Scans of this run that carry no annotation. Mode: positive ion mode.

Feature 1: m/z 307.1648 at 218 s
[107.0501,51],[109.0692,28],[141.0917,41],[147.1136,34],[159.0586,27],[163.0321,31],[167.1391,45],[169.0589,29],[185.1351,41],[191.0687,26],[193.1239,31],[199.1306,38],[209.0841,28],[209.1702,29],[211.0995,28],[215.1440,30],[249.1409,41],[261.0823,27],[261.1801,35],[265.1241,29],[273.1645,31],[273.1884,27],[288.1666,27],[290.1819,40],[291.1973,41],[305.1056,45],[305.1320,28],[307.1628,100]

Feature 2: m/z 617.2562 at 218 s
[138.0504,11],[150.0994,8],[167.0689,13],[177.1050,13],[233.0751,20],[259.0811,10],[293.0709,9],[303.1181,32],[304.0551,10],[307.1185,8],[315.0839,12],[335.1854,14],[337.1047,35],[337.1700,9],[338.1171,8],[338.2072,9],[356.1714,8],[365.1341,15],[375.1815,8],[379.1707,10],[381.1775,12],[383.1760,15],[393.2055,10],[403.1922,11],[407.2086,12],[408.2033,9],[417.1882,10],[615.2419,100]

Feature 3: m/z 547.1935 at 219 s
[233.0746,17],[249.1121,3],[335.1765,6],[337.1034,100],[338.0642,5],[338.1035,28],[339.0851,5]

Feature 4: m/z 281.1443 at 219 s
[95.0822,31],[105.0641,31],[107.0489,72],[109.0638,40],[109.0974,42],[123.0829,32],[125.0962,51],[138.1036,43],[143.0747,31],[153.0954,33],[155.0911,33],[165.1698,32],[165.9482,48],[177.0845,34],[179.1112,33],[199.1720,31],[201.0302,34],[215.0200,38],[221.1184,100],[226.0073,33],[229.0714,30],[245.1895,32],[247.2401,58],[249.0480,33],[263.1146,36],[263.1282,46],[265.1535,37],[279.1157,34]

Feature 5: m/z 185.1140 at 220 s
[95.0495,5],[107.0528,4],[123.0762,7],[124.1224,6],[145.1115,6],[161.9685,4],[162.8893,5],[163.1099,17],[168.1501,5],[169.0848,6],[169.1073,4],[179.1076,7],[179.9789,3],[185.1153,100]

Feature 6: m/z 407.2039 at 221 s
[119.0761,5],[119.0910,9],[143.1038,6],[169.1166,6],[173.1384,5],[176.0717,6],[181.0853,11],[183.1410,5],[185.1185,5],[207.1000,6],[213.0991,7],[220.1377,6],[225.1057,7],[233.0735,14],[235.0190,5],[246.0833,6],[249.1171,12],[251.1171,17],[265.0941,6],[293.1409,26],[308.1207,6],[331.1461,8],[333.1054,6],[363.0394,5],[405.1508,18],[405.1916,14],[405.2211,9],[407.2010,100]

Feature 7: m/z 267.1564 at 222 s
[95.0846,2],[123.0882,3],[133.0996,3],[137.0912,3],[137.1236,3],[153.0935,2],[155.1092,2],[159.0847,3],[163.1058,3],[170.0736,2],[179.0688,3],[180.0537,3],[184.0898,3],[191.1042,3],[193.0748,2],[205.0759,2],[207.1215,3],[213.0097,2],[215.0219,3],[225.1333,3],[231.1171,3],[249.0311,2],[249.1452,7],[249.1885,5],[251.1827,3],[265.1385,7],[265.2548,3],[267.1545,100]

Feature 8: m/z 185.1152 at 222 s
[121.0930,6],[125.0421,7],[126.1009,9],[127.0965,5],[145.0858,7],[163.1090,17],[164.1103,3],[167.1080,29],[177.1672,3],[185.1131,100]

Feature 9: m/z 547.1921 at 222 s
[233.0775,17],[337.1041,100],[338.1078,17]

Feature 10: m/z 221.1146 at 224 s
[99.0829,15],[109.0593,11],[125.0807,15],[135.0395,15],[140.9458,9],[151.0636,31],[161.0801,7],[163.0075,12],[163.0613,19],[163.0744,18],[163.1095,13],[164.9860,13],[179.0653,7],[182.9994,8],[185.1511,15],[193.9523,12],[200.0240,5],[203.0957,5],[205.1264,27],[209.0856,13],[215.0232,13],[215.0400,12],[217.0488,10],[221.1116,100]

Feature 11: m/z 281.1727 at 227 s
[96.0931,10],[97.0968,11],[105.0061,10],[111.1171,11],[117.0766,11],[127.1118,32],[148.0544,10],[155.1080,29],[156.1069,16],[161.0644,9],[166.0998,10],[167.1420,10],[173.0558,10],[175.1528,10],[177.0927,25],[184.1083,11],[187.1032,9],[195.0959,12],[195.1107,14],[196.1087,9],[199.1670,10],[216.1048,10],[237.0774,12],[245.1551,46],[263.1593,43],[265.2348,9],[279.1501,20],[281.1710,100]

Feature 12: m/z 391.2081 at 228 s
[95.0488,10],[109.0709,13],[133.1099,15],[169.0830,12],[173.1164,10],[185.0261,12],[193.1173,11],[209.1193,11],[210.1507,10],[220.0123,12],[221.0810,11],[225.0609,11],[251.1012,12],[251.1366,11],[277.2475,12],[279.1678,15],[283.0725,13],[305.0256,10],[321.1324,10],[351.1519,13],[367.1423,14],[373.1667,14],[373.2284,15],[375.1602,22],[389.1260,16],[389.1831,30],[389.2417,22],[391.2097,100]

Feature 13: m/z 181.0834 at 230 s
[95.0308,13],[95.0494,25],[97.0652,9],[99.0289,8],[99.0424,11],[111.0438,20],[121.0623,4],[127.0783,8],[162.0940,11],[163.0659,14],[181.0829,100]

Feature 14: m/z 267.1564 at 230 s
[98.9682,4],[107.0505,3],[109.0984,4],[121.0878,3],[131.0832,3],[141.1277,4],[143.1142,4],[153.0906,4],[164.1383,3],[165.0725,4],[179.1210,4],[181.1295,5],[209.1576,3],[213.1188,3],[229.1285,3],[247.2086,3],[248.2039,4],[249.1009,4],[249.1413,5],[249.1805,5],[250.1744,3],[251.1644,7],[251.1971,3],[256.0941,4],[265.1053,3],[265.1468,4],[265.1829,6],[267.1547,100]

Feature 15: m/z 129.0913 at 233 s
[128.0702,3],[129.0172,18],[129.0916,100],[129.2256,5]

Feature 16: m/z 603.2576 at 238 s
[261.1081,23],[269.1022,3],[279.1758,3],[305.1456,3],[337.1077,6],[357.1710,3],[361.1932,3],[363.1390,6],[363.1897,3],[363.2759,4],[365.0273,3],[365.1328,100],[365.1838,5],[366.0832,3],[366.1347,19],[367.1402,4],[367.1799,4],[367.2161,7],[375.1494,4],[391.2096,4],[565.3076,4]

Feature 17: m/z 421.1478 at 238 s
[114.0596,1],[133.0964,1],[150.0619,1],[163.0767,1],[163.1137,1],[175.1304,1],[180.9865,1],[181.0260,1],[192.0777,1],[197.0101,1],[209.0511,1],[229.0724,1],[229.1397,1],[233.0835,1],[261.1044,1],[265.1345,1],[270.2051,1],[289.1198,1],[305.1166,1],[307.1610,1],[330.0851,1],[367.2545,1],[383.1599,1],[383.2422,1],[403.2705,1],[419.1760,3],[419.2281,9],[421.1460,100]

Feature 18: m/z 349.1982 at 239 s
[86.0992,4],[95.0837,4],[109.0427,6],[113.0974,4],[120.0804,4],[139.1071,4],[149.0856,5],[165.0513,4],[173.1152,6],[175.0762,4],[181.0853,4],[183.1027,9],[185.0996,4],[190.1024,4],[211.0868,4],[212.1352,4],[261.1126,4],[267.1652,5],[271.0600,4],[291.1210,12],[291.1589,10],[303.0896,5],[329.1617,4],[331.1920,4],[333.1695,6],[347.1338,6],[347.1836,31],[349.2002,100]

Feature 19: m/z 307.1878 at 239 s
[93.0688,27],[124.0746,32],[133.0686,18],[135.0839,31],[145.0611,22],[158.0524,22],[163.0616,16],[163.1129,18],[189.1149,17],[197.0685,17],[218.0867,23],[227.1157,16],[244.1273,22],[245.0515,26],[251.0211,18],[265.1430,17],[266.1274,32],[271.1206,16],[273.1729,18],[274.1216,16],[274.1478,23],[275.1740,18],[287.1585,18],[289.1610,16],[289.1888,24],[291.1453,27],[291.1908,100],[305.1686,87]

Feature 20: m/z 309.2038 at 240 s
[95.0845,15],[99.0448,13],[105.0054,9],[105.0332,11],[112.9892,7],[131.0898,7],[163.0793,12],[167.1098,7],[197.0099,10],[200.1343,10],[205.1113,8],[213.1349,10],[213.1583,7],[223.1372,12],[227.1437,8],[231.1734,7],[245.1752,7],[246.0785,10],[249.1942,8],[268.0627,7],[273.1885,10],[274.1930,8],[275.1881,11],[277.0723,10],[291.1975,17],[307.1186,17],[307.1861,87],[309.2018,100]

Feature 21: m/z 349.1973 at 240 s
[113.1017,7],[149.0983,5],[156.1049,6],[160.9606,6],[163.1163,7],[188.1261,5],[190.1131,6],[191.0271,6],[212.1303,6],[217.1238,6],[219.0552,6],[223.1693,5],[228.1027,6],[229.0355,6],[249.0978,7],[251.1873,8],[253.1468,8],[291.1290,6],[293.1587,7],[294.2181,7],[307.1529,6],[313.2376,5],[315.1907,7],[333.1864,8],[342.1755,5],[347.1516,8],[347.2019,15],[349.1961,100]

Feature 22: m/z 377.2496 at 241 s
[95.0845,5],[97.0679,5],[105.0324,38],[160.9885,17],[161.9944,6],[163.0808,6],[172.0331,6],[177.0677,6],[179.0053,6],[191.0467,8],[196.9897,8],[197.0166,19],[215.0179,12],[217.1477,6],[229.0491,7],[237.0452,5],[249.1124,9],[250.0997,6],[253.1023,5],[258.0996,100],[259.1073,6],[267.0994,5],[295.0847,33],[296.0847,10],[313.0954,36],[357.2300,6],[359.2324,7],[375.1874,6]

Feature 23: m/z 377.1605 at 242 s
[105.0329,14],[149.0624,4],[160.9911,10],[163.0716,4],[179.0000,6],[191.0513,4],[197.0068,9],[215.0213,12],[249.0958,7],[258.0482,3],[258.0994,100],[259.1022,8],[267.1048,4],[277.0692,3],[295.0846,18],[313.0931,27],[314.0976,5],[375.1866,4]

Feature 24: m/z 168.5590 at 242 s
[99.0415,74],[105.0330,100],[110.0590,17],[111.0403,29],[141.1194,26]

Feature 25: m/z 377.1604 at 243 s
[105.0316,34],[109.0665,22],[148.9817,26],[149.0543,44],[160.9879,45],[181.0563,25],[181.1302,22],[195.0691,25],[197.1408,26],[203.0928,22],[207.1399,25],[209.0634,34],[215.0162,34],[220.0946,28],[237.0459,22],[258.0915,100],[271.1207,22],[292.2018,24],[295.0768,39],[296.1759,29],[297.1911,23],[317.1659,27],[320.0338,22],[323.2158,32],[341.1791,31],[357.1962,22],[359.2267,32],[375.1721,69]

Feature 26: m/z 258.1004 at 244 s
[75.0435,18],[105.0309,75],[106.0356,31],[117.0716,26],[118.0845,25],[123.0443,23],[160.9875,45],[163.0350,19],[163.0742,66],[164.0789,80],[165.0810,46],[168.0608,20],[174.0556,22],[178.9979,27],[192.0718,20],[193.0285,17],[196.9970,56],[197.0729,19],[214.1833,27],[215.0016,43],[215.0271,100],[221.1600,18],[239.0874,17],[239.1280,34],[239.1610,25],[240.1276,72],[256.0507,18],[258.1029,51]

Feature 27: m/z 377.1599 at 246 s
[105.0327,3],[160.9911,11],[179.0014,5],[197.0139,8],[197.0841,7],[215.0191,7],[258.1003,100],[259.1053,5],[277.0732,5],[295.0835,22],[313.0956,11]

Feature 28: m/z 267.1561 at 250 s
[99.0784,3],[111.1002,3],[119.0898,3],[123.0442,3],[149.0152,2],[149.1281,3],[150.9712,3],[167.0688,5],[167.0947,2],[167.1443,2],[177.1302,3],[183.1028,3],[184.0748,3],[190.0959,3],[191.1080,2],[209.1568,3],[215.0644,2],[223.1165,3],[231.0919,3],[231.1686,3],[233.1858,3],[245.0316,3],[248.1765,2],[249.1492,10],[250.1538,2],[251.1683,3],[263.0829,3],[267.1537,100]

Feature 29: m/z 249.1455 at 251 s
[109.0686,1],[116.0530,1],[124.0868,2],[136.1107,2],[161.1108,1],[175.0815,2],[175.1152,1],[179.0190,1],[182.0899,1],[191.1069,1],[192.0586,1],[201.1123,1],[213.1342,1],[245.7728,1],[249.1435,100]

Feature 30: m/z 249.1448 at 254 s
[93.0750,4],[95.0830,1],[135.0304,3],[163.1120,5],[167.0937,2],[175.0797,4],[175.1451,2],[179.0029,5],[188.9986,4],[191.1362,5],[196.9925,4],[197.0157,3],[213.1266,4],[221.0712,3],[227.1091,6],[227.1509,3],[231.0911,6],[231.1288,3],[233.1604,3],[249.1450,100]

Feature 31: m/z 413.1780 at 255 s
[89.0591,22],[105.0347,25],[115.0382,25],[125.1006,25],[131.0604,15],[133.0772,18],[133.1055,15],[149.0300,27],[149.0591,89],[160.9966,16],[175.1159,41],[185.1202,19],[193.0913,34],[193.1169,19],[203.0939,100],[211.0778,18],[225.1367,15],[233.0687,19],[235.1325,36],[247.1191,52],[291.1573,17],[307.1158,55],[351.1682,20],[353.1198,15],[382.1687,19],[411.1905,20],[411.2454,43],[413.1758,24]

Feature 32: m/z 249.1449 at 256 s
[109.0449,11],[133.0578,6],[143.0936,7],[151.0704,6],[162.0899,5],[191.1325,12],[215.0083,6],[249.1418,100]

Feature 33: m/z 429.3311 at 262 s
[105.0396,34],[125.0962,100],[139.0808,35],[148.0385,34],[148.0587,35],[149.0447,34],[149.0606,38],[155.1050,35],[161.0953,32],[181.1204,40],[189.1148,37],[191.1405,32],[203.1282,36],[227.1092,64],[243.1341,34],[249.1505,35],[259.0927,55],[289.1590,35],[305.1934,38],[377.2721,33],[396.2085,33],[409.2610,34],[412.2215,37],[413.2104,40],[415.2314,46],[421.1293,39],[427.2342,42],[427.2688,51]

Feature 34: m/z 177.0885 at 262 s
[151.9675,8],[162.0691,11],[166.0892,3],[177.0855,100]

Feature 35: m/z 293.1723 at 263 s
[95.0490,65],[95.0900,47],[119.0931,39],[123.0238,40],[123.0474,66],[127.0697,65],[137.0937,48],[151.0588,41],[155.1128,50],[161.1335,42],[171.1176,39],[173.0854,42],[176.1003,46],[177.0518,35],[177.1351,44],[189.1346,56],[190.1129,37],[197.0156,43],[209.1502,37],[231.1727,37],[234.2085,43],[235.1219,85],[257.1950,58],[275.1655,64],[275.1974,100],[277.1819,61],[277.2002,44],[287.1208,59]

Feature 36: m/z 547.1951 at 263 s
[233.0763,13],[234.0807,4],[235.0806,3],[261.1141,4],[307.1857,3],[335.1829,5],[337.1054,100],[338.1107,13],[339.1098,4]

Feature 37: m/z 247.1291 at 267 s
[100.0115,2],[110.0603,2],[123.0494,3],[124.0623,3],[165.0155,2],[166.0926,1],[168.1427,2],[171.1178,2],[185.0879,4],[187.1391,2],[189.0820,2],[197.0031,2],[198.0943,3],[203.0062,2],[203.0618,4],[205.0994,2],[205.1226,2],[211.0779,3],[218.0630,1],[228.1452,3],[247.1299,100]

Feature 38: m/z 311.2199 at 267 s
[100.0224,34],[116.0113,14],[118.0343,18],[120.0896,10],[127.0749,8],[139.0579,12],[155.1043,22],[163.0735,12],[165.0946,9],[166.9563,100],[168.9479,20],[179.9874,13],[181.1118,8],[184.9684,11],[193.1544,13],[205.1227,9],[211.1634,9],[223.0168,25],[229.2060,10],[254.0604,41],[275.1970,12],[279.0789,17],[281.2245,8],[293.1868,21],[293.2097,35],[294.2192,14],[295.2062,13],[309.1930,22]

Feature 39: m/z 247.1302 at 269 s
[121.0362,7],[124.0812,5],[133.1024,3],[195.1208,6],[203.0526,6],[212.1642,7],[228.1357,5],[229.0670,5],[229.1503,7],[231.0206,5],[247.1300,100]

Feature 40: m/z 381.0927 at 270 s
[93.0533,11],[127.1181,11],[143.1042,13],[149.1284,10],[175.1014,11],[181.0880,10],[187.1136,9],[205.0523,11],[205.1664,11],[210.1142,13],[221.1554,11],[233.0827,19],[234.0851,11],[235.0675,9],[245.0757,9],[250.1862,9],[291.1297,10],[345.2776,12],[346.2040,10],[361.1917,11],[361.2721,9],[362.1970,10],[363.2740,13],[363.2951,11],[365.2363,11],[379.1690,14],[379.2187,27],[381.0927,100]

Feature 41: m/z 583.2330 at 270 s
[87.0776,4],[155.1074,4],[168.0918,5],[193.0547,4],[201.0413,4],[201.1381,7],[202.1309,5],[225.1498,4],[239.1244,4],[256.0694,4],[261.1095,4],[267.1548,13],[279.1654,5],[291.1731,5],[297.1230,4],[337.1075,9],[345.1505,7],[365.2199,6],[379.2426,5],[381.2182,4],[403.1820,9],[463.1900,11],[523.2136,24],[524.2148,9],[580.3514,5],[581.2594,4],[581.3461,21],[583.2393,100]

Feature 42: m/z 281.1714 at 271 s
[95.0824,7],[107.0543,9],[107.0832,8],[110.0779,8],[125.0862,7],[130.9977,8],[139.1520,10],[149.0541,7],[157.1016,8],[159.1149,6],[165.0783,11],[165.1270,9],[167.1439,11],[181.1160,8],[181.1603,9],[194.0668,7],[196.9887,7],[211.0700,12],[237.1820,10],[239.1656,7],[263.1017,6],[263.1305,11],[264.1997,7],[265.2492,10],[267.0442,7],[271.0146,8],[279.3266,8],[281.1703,100]

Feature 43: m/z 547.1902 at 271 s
[139.0712,3],[149.1008,4],[233.0793,24],[261.0992,6],[307.1514,3],[307.1820,3],[333.1725,4],[335.1886,6],[337.0998,100],[338.0420,4],[338.1101,31],[339.0989,6],[339.1329,4],[349.1643,4],[379.1413,3],[401.2310,4],[509.3207,3],[529.2986,3],[544.3204,4],[545.2948,11]

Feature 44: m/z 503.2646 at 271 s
[155.0877,3],[179.0865,4],[184.1308,5],[201.1320,3],[233.0023,3],[233.0779,100],[234.0783,6],[235.0764,3],[261.1067,17],[262.1066,5],[263.1151,6],[265.1363,6],[265.1756,3],[267.1581,5],[293.1720,8],[299.1461,4],[441.2147,6],[501.2633,4]

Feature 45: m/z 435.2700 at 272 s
[149.0655,3],[173.1297,2],[185.1302,2],[191.0984,2],[195.0947,2],[207.1028,2],[213.1330,2],[217.1278,3],[225.1018,4],[227.1157,2],[245.1415,5],[249.1527,6],[261.0996,2],[306.1754,2],[308.1675,2],[319.1745,3],[355.3325,2],[375.2004,3],[377.2474,3],[399.1620,2],[415.2237,4],[416.2372,3],[417.2605,3],[433.1574,4],[433.2130,12],[433.2606,22],[433.7051,2],[435.2733,100]

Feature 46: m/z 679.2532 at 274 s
[337.1030,49],[337.1945,3],[338.1061,5],[351.1909,4],[353.0836,4],[353.2385,3],[363.1863,3],[365.1326,100],[366.0605,4],[366.1396,17],[677.3810,4]

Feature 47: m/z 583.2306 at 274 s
[143.0898,7],[164.1064,6],[201.1291,7],[219.0992,7],[233.0664,9],[241.1359,6],[250.0891,6],[261.1123,11],[266.1465,6],[267.0828,6],[267.1174,10],[267.1541,29],[268.1693,7],[293.1770,8],[337.0934,12],[338.1129,7],[351.0877,9],[377.1212,6],[403.1657,8],[463.1429,7],[463.1899,14],[523.2167,8],[580.3642,14],[581.2435,7],[581.2859,9],[581.3381,21],[581.3874,10],[583.2351,100]

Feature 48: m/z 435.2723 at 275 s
[105.0345,13],[107.0725,12],[107.0911,16],[111.0811,15],[155.1066,16],[165.0919,14],[193.1179,12],[195.1027,12],[213.1388,16],[227.1293,22],[228.1364,19],[233.0745,26],[245.1303,24],[253.0196,16],[259.2027,20],[261.0495,12],[276.1355,12],[320.1876,19],[327.1084,12],[329.0735,14],[335.1381,15],[346.2030,13],[392.2590,13],[417.2170,20],[417.2528,19],[432.2159,12],[433.1443,12],[433.2479,100]

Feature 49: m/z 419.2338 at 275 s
[123.0407,5],[125.0899,6],[163.0634,5],[163.1121,6],[173.1215,10],[207.1693,6],[211.0911,5],[212.0961,11],[227.1257,13],[230.1449,9],[233.0816,6],[239.1292,6],[245.1396,14],[261.1050,10],[275.0802,6],[301.1633,6],[319.1025,6],[319.1502,6],[320.1725,5],[321.2475,6],[341.1624,6],[352.1783,6],[385.2509,5],[399.1500,9],[399.2347,11],[401.2238,8],[417.2374,25],[419.2338,100]

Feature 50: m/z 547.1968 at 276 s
[227.1383,3],[233.0734,12],[234.0761,3],[261.1074,9],[337.0099,4],[337.1026,100],[338.0640,3],[338.1104,12],[415.2353,3],[509.3347,4],[545.2770,6],[545.3373,5]

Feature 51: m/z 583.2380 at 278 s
[113.0638,8],[173.1264,10],[219.1369,9],[229.1416,8],[261.1089,20],[267.1313,14],[267.1564,39],[269.1692,16],[283.1527,8],[301.1390,12],[315.1308,11],[321.1647,12],[337.0956,15],[343.1636,8],[345.1695,11],[348.1746,13],[463.1968,30],[464.2074,12],[465.2010,8],[523.2183,41],[524.2066,22],[565.2217,9],[580.2526,9],[580.3658,13],[581.2126,14],[581.3174,16],[581.3693,38],[583.2350,100]

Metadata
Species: Homo sapiens
Instrument: maXis
Extract: 80% methanol
Treatment: decomposition of donor body outdoors
Method: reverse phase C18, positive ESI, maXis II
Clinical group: deceased
Material: skin swab
Dataset: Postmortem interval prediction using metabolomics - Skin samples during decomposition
